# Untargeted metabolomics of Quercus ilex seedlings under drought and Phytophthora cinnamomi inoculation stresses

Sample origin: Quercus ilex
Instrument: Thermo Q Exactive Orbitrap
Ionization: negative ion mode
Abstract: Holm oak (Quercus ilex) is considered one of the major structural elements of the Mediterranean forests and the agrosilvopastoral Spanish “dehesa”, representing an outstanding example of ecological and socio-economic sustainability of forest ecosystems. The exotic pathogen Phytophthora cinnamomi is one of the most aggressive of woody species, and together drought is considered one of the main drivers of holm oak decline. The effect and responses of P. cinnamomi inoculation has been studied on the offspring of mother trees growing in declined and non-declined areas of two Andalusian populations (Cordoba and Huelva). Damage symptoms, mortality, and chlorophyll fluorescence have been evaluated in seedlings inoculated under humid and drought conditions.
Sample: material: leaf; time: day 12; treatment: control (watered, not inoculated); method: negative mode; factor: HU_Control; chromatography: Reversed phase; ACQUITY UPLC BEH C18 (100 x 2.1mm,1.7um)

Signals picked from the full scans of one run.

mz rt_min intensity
581.2230 5.18 1.8e6
597.2184 5.19 8.7e5
409.1349 5.19 2.5e6
403.0667 5.19 1.7e6
231.0272 5.19 1.2e6
357.0613 5.20 4.4e6
471.0542 5.20 2.5e6
259.1660 5.20 2.1e6
413.1450 5.20 1.3e6
119.0500 5.20 1.1e6
355.0457 5.20 7.8e5
391.1607 5.20 2.5e6
567.2076 5.20 9.7e5
487.1456 5.20 8.7e5
203.1288 5.21 2.8e6
441.1610 5.21 2.1e6
617.1136 5.21 1.1e6
391.1032 5.21 1.1e6
511.2393 5.22 3.3e6
112.9816 5.22 2.8e6
393.1763 5.22 2.2e6
505.0962 5.22 1.4e6
309.0744 5.22 1.2e6
477.1030 5.22 9.7e5
113.9887 5.22 7.4e6
427.1818 5.22 3.1e6
186.1134 5.22 2.3e6
447.1507 5.22 1.5e6
361.1402 5.22 1.3e6
495.1695 5.22 9.2e5
305.1603 5.23 2.0e6
495.1506 5.23 1.3e6
115.0034 5.23 8.6e5
475.1323 5.23 8.3e5
343.1394 5.23 8.1e5
201.1131 5.24 2.8e6
273.0979 5.24 1.9e6
393.1558 5.24 1.2e6
371.0745 5.24 8.9e5
433.1136 5.24 3.3e6
415.1243 5.24 3.2e6
465.1762 5.24 1.8e6
449.1086 5.24 1.8e6
579.1926 5.24 1.5e6
419.1707 5.24 1.1e6
138.0195 5.25 1.1e6
112.9821 5.26 2.7e6
477.0672 5.26 1.4e6
481.1348 5.26 1.4e6
593.0757 5.26 1.2e6
547.0701 5.26 1.9e6
444.0933 5.27 1.2e6
453.1610 5.27 8.1e5
387.1657 5.28 6.1e6
591.1327 5.28 5.5e6
521.1771 5.28 3.9e6
501.1956 5.28 2.8e6
501.1590 5.28 1.9e6
605.1852 5.28 1.8e6
589.1685 5.28 1.2e6
577.0596 5.28 1.2e6
547.1564 5.28 1.2e6
491.1919 5.28 8.2e5
609.2395 5.28 8.0e5
433.2078 5.28 6.8e6
511.1449 5.29 9.7e5
112.9818 5.30 3.2e6
110.9757 5.30 3.2e6
114.9896 5.30 1.7e6
567.2077 5.30 3.3e6
211.0610 5.30 7.8e5
337.1266 5.31 6.0e6
259.1104 5.31 2.9e6
321.1105 5.31 2.4e6
855.2538 5.31 1.3e6
414.0616 5.31 1.2e6
513.1374 5.31 9.8e5
839.2376 5.31 9.5e5
497.2027 5.31 8.4e5
549.1721 5.31 4.0e6
421.1630 5.31 4.0e6
483.1633 5.31 4.0e6
553.1745 5.31 2.7e6
529.1531 5.31 1.6e6
507.2077 5.31 1.2e6
415.1604 5.31 9.4e5
448.1819 5.31 9.0e5
449.2025 5.31 7.8e5
451.1374 5.31 7.6e5
110.9757 5.32 3.6e6
112.9819 5.32 3.0e6
537.1591 5.32 1.4e6
413.1451 5.32 1.1e6
463.2549 5.32 9.4e5
579.1915 5.32 9.2e5
553.2300 5.32 8.9e5
649.1901 5.32 8.2e5
597.2184 5.32 7.1e6
78.9589 5.32 2.4e6
551.2121 5.32 2.2e6
